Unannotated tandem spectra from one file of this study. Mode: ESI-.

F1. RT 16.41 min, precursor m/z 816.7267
5-30%: m/z 78.9590; 164.9639; 166.8882; 230.2448; 325.1741; 484.9973; 611.0073
above 30% of base peak: m/z 96.9694; 548.7280; 566.7408; 584.7507

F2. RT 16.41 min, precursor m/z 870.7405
5-30%: m/z 176.9362; 178.9344; 211.8668; 269.9847; 359.0949; 498.9763; 535.9530; 572.6265
above 30% of base peak: m/z 96.9694; 194.9469; 442.8078; 460.8159; 478.8289; 576.8076

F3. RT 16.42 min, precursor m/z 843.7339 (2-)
5-30%: m/z 116.9614; 119.2940; 149.4137; 150.2458; 169.4140; 194.9450; 195.7627; 197.2315; 232.4303; 365.6468
above 30% of base peak: m/z 176.9363; 198.9182; 216.9293; 663.7945; 703.8992; 777.2762; 930.5819; 1002.6304; 1441.9546

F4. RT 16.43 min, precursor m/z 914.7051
5-30%: m/z 78.9585; 194.9472; 216.9290; 446.1465; 525.6619; 602.7613
above 30% of base peak: m/z 96.9697; 566.7370; 584.7508; 620.7720

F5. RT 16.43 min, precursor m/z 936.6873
above 30% of base peak: m/z 96.9696; 127.9059; 496.9865; 650.6718; 668.6821; 686.7011; 740.7139

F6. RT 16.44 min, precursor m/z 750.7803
5-30%: m/z 72.0471; 83.9735; 122.0993; 176.9357; 198.9184; 216.9288; 318.8757; 402.8133; 407.1567; 443.0526
above 30% of base peak: m/z 96.9697; 194.9464; 420.8244; 438.8348; 456.8476

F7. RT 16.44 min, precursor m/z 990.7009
5-30%: m/z 125.1232; 207.8953; 358.8997; 437.3995; 544.7504; 673.9504; 820.0347; 821.9351
above 30% of base peak: m/z 96.9697; 562.7616; 580.7724; 598.7889

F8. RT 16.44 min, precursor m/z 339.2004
below 5%: m/z 72.9298; 78.9584; 96.9698; 98.9737; 202.0656; 218.9344; 302.8703
above 30% of base peak: m/z 339.2002

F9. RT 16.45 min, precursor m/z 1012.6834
above 30% of base peak: m/z 96.9699; 111.1383; 185.8854; 281.9365; 513.9398; 526.2330; 566.7402; 682.7374; 718.7507

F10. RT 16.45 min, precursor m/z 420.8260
5-30%: m/z 109.9937; 226.8422; 263.1252; 361.2158
above 30% of base peak: m/z 80.9649

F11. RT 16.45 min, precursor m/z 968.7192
5-30%: m/z 75.0199; 78.9585; 97.9334; 235.9661; 260.9346; 460.8178; 825.0257; 950.9470
above 30% of base peak: m/z 96.9696; 176.9365; 194.9478; 478.8256; 576.8050

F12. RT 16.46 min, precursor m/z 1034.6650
above 30% of base peak: m/z 160.9799; 170.8774; 177.0357; 359.4370; 387.8175; 512.0126; 543.0902; 704.7116; 722.7152; 964.9421

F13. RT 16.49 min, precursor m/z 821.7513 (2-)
5-30%: m/z 130.8807; 134.6158; 181.5002; 216.9299; 235.1171; 246.2097; 259.2293; 373.1963; 549.8031; 829.2880; 842.6752; 1583.4790
above 30% of base peak: m/z 176.9362; 194.9463; 860.6936; 958.6688

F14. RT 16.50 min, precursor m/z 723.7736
5-30%: m/z 62.0453; 87.8849; 216.9282; 290.3611; 605.0630
above 30% of base peak: m/z 96.9698; 176.9365; 194.9472

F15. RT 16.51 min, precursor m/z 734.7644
5-30%: m/z 78.9586; 129.1298; 135.8981; 194.9470; 198.9179; 216.9293; 431.9426; 706.7595
above 30% of base peak: m/z 96.9695; 176.9359

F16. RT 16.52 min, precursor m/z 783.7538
5-30%: m/z 72.9732; 76.0033; 78.9585; 100.0038; 110.0012; 176.9362; 181.9346; 194.9473; 216.9290; 587.4232; 602.7460
above 30% of base peak: m/z 96.9699

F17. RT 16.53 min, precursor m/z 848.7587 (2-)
5-30%: m/z 176.9360; 192.4236; 192.5825; 224.1169; 257.2618; 408.7608; 420.8232; 484.3648; 503.3582; 1389.8197
above 30% of base peak: m/z 194.9465; 438.8355; 456.8471; 554.8256; 718.7462; 816.7225

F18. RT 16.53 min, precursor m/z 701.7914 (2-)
5-30%: m/z 106.3986; 136.2247; 216.9286; 227.1451; 584.7528; 602.7542; 620.7678; 664.7155; 816.7208; 897.2380
above 30% of base peak: m/z 96.9697; 176.9361; 194.9470; 718.7448

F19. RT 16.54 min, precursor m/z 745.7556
5-30%: m/z 63.9272; 71.0861; 78.9587; 118.0851; 176.9363; 194.9468; 198.9177; 216.9290; 460.5241; 546.2707
above 30% of base peak: m/z 96.9697

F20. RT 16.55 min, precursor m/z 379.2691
above 30% of base peak: m/z 66.0503; 77.9576; 100.1034; 337.1156; 344.1028

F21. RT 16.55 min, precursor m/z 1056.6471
above 30% of base peak: m/z 96.9698; 121.1264; 145.1685; 174.9752; 309.6659; 722.7844; 762.7288; 925.8094; 980.4307

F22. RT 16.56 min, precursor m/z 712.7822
5-30%: m/z 78.9589; 259.8151; 271.1121; 328.2246; 349.9344; 500.8570; 516.0398
above 30% of base peak: m/z 96.9697; 176.9361; 194.9471

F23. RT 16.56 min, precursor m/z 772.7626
5-30%: m/z 142.0515; 176.9362; 178.9339; 216.9296; 220.0512; 318.8764; 405.0457; 496.5891; 522.7762; 558.7983; 576.8080; 617.4725
above 30% of base peak: m/z 96.9698; 194.9467; 424.7968; 442.8071; 460.8192; 478.8290

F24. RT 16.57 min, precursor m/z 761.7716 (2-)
5-30%: m/z 131.5593; 198.9185; 199.0302; 203.9548; 214.3014; 216.9285; 233.3046; 372.2940; 686.6945; 704.6955; 718.7475; 722.7192; 1182.2865; 1504.8521
above 30% of base peak: m/z 176.9361; 194.9471; 740.7303; 838.7030

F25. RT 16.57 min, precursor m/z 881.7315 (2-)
5-30%: m/z 126.7253; 152.8752; 158.6479; 172.9516; 245.1455; 256.0919; 479.9402
above 30% of base peak: m/z 176.9362; 194.9466; 216.9276; 587.7974; 864.6728; 980.6400

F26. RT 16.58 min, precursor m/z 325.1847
below 5%: m/z 87.0599; 183.0125; 244.7895
above 30% of base peak: m/z 325.1848

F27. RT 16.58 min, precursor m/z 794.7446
5-30%: m/z 85.1188; 119.8429; 145.9466; 161.0076; 176.9361; 198.9175; 482.7993; 608.2076; 784.8469
above 30% of base peak: m/z 96.9698; 216.9279; 464.7944; 526.7410; 544.7570; 562.7668; 580.7812

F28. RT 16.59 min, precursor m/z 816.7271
5-30%: m/z 231.9168; 234.9932; 457.1850; 477.2577
above 30% of base peak: m/z 96.9694; 566.7391; 584.7512; 602.7607

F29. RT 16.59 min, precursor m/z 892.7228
5-30%: m/z 98.0980; 150.9476; 194.9465; 198.0307; 247.7836; 449.6924; 464.7872; 485.9096; 551.9399; 580.7797
above 30% of base peak: m/z 96.9697; 198.9173; 526.7454; 544.7551; 562.7642; 598.7866

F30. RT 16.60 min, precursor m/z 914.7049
5-30%: m/z 359.2074; 528.2371
above 30% of base peak: m/z 96.9698; 566.7396; 584.7424; 602.7548; 620.7744; 640.2979; 700.7346

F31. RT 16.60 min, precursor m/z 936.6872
above 30% of base peak: m/z 78.9594; 115.1097; 138.1764; 217.1201; 278.2889; 354.2769; 686.7017; 704.7073

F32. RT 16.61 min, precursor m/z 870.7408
5-30%: m/z 286.6851; 301.2152; 302.9438
above 30% of base peak: m/z 96.9696; 194.9465; 442.8075; 460.8194; 478.8306; 576.8061

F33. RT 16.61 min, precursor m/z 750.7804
5-30%: m/z 78.9589; 82.8770; 112.0057; 176.9361; 198.9174; 216.9286; 318.8763; 336.8879; 644.9341
above 30% of base peak: m/z 96.9694; 194.9466; 420.8253; 438.8352; 456.8463

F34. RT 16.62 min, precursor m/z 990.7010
5-30%: m/z 692.6538
above 30% of base peak: m/z 96.9699; 216.9283; 544.7557; 580.7781; 598.7866; 696.7766

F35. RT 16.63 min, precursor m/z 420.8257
5-30%: m/z 78.9589; 238.9688; 256.0974; 289.0136
above 30% of base peak: m/z 80.9649

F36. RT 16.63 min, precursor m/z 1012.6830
above 30% of base peak: m/z 103.0129; 319.0933; 584.7473; 974.1019; 979.1432

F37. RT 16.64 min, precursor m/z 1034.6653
above 30% of base peak: m/z 96.9697; 330.1503; 626.6100; 668.6894; 686.6970

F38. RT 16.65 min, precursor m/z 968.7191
above 30% of base peak: m/z 81.9053; 96.9696; 106.9387; 176.9360; 194.9461; 460.8181; 478.8322; 576.8090; 607.5737

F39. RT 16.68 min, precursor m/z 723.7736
5-30%: m/z 62.9267; 78.9590; 216.9276; 464.2908
above 30% of base peak: m/z 96.9697; 176.9361; 194.9470

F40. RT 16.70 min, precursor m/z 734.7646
5-30%: m/z 78.9591; 99.1048; 129.9495; 137.0173; 176.9357; 194.9468; 198.9189; 216.9299; 270.7614
above 30% of base peak: m/z 96.9695

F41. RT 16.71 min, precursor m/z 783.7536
5-30%: m/z 78.9584; 87.8857; 137.9835; 177.9034; 216.9298; 310.8889; 451.0070; 547.0543; 692.8979; 773.6781
above 30% of base peak: m/z 96.9697; 176.9362; 194.9470

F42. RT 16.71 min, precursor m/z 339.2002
below 5%: m/z 98.9743; 113.8824; 118.9629; 155.0264; 218.9337; 302.8708
5-30%: m/z 96.9695
above 30% of base peak: m/z 339.2001

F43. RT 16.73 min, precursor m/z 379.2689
5-30%: m/z 51.8150
above 30% of base peak: m/z 60.0271; 72.4714; 91.3169; 139.0074; 171.5388; 183.4972; 355.9989

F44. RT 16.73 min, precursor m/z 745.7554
5-30%: m/z 73.0574; 78.9587; 131.9812; 149.1320; 176.9366; 194.9468; 198.9182; 404.3313; 509.8843; 536.6719; 672.1695
above 30% of base peak: m/z 96.9696

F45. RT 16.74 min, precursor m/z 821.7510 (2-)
5-30%: m/z 114.4215; 122.7600; 126.2331; 132.2172; 187.7559; 190.1696; 198.9184; 208.3174; 216.9291; 285.8345; 332.5693; 348.1820; 376.6938; 422.1219; 460.7270; 528.4664; 548.7543; 740.7263
above 30% of base peak: m/z 176.9358; 194.9464; 762.7084; 806.6611; 838.7125; 860.6947; 958.6677

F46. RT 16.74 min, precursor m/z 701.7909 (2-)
5-30%: m/z 100.7773; 103.1225; 133.6419; 152.5191; 159.5582; 171.7796; 177.3180; 183.7785; 192.9019; 216.9286; 243.2431; 260.2295; 263.0084; 336.8901; 387.6657; 475.7198; 584.7488; 620.7669; 816.7253; 1216.2133
above 30% of base peak: m/z 96.9698; 176.9361; 194.9471; 718.7496

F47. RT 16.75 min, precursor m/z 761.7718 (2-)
5-30%: m/z 110.1131; 126.8279; 213.9845; 219.6671; 307.3181; 327.4862; 423.8875; 542.6960; 704.7064; 722.7217; 1350.7699; 1373.4049
above 30% of base peak: m/z 176.9362; 194.9462; 740.7291; 838.7031

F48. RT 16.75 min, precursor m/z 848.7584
5-30%: m/z 83.0613; 85.8994; 88.8940; 96.9700; 214.8968; 301.8673; 633.2709
above 30% of base peak: m/z 194.9456; 438.8336; 456.8452

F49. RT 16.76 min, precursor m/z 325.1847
below 5%: m/z 107.1282; 183.0129; 202.9800; 250.7449; 266.0419
above 30% of base peak: m/z 325.1848

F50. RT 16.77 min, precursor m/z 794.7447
5-30%: m/z 88.0155; 111.1043; 135.1631; 194.9471; 198.9196; 304.2060; 307.8729; 341.7649; 385.1561; 442.8039; 464.7850; 543.3301; 552.0219; 598.7892
above 30% of base peak: m/z 96.9698; 526.7427; 544.7553; 562.7661; 580.7792

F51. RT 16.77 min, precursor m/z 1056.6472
above 30% of base peak: m/z 87.4062; 100.3622; 106.7699; 134.3721; 156.6486; 158.4426; 325.6866; 339.7527; 873.4350

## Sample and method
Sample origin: Homo sapiens
Instrument: Thermo Q Exactive Orbitrap
Study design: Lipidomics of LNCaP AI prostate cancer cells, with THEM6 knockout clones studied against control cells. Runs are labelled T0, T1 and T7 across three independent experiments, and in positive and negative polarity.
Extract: butanol-methanol (1:1)
Strain: LNCaP AI
Material: LNCaP AI cells
Method: negative polarity, reversed-phase C18
This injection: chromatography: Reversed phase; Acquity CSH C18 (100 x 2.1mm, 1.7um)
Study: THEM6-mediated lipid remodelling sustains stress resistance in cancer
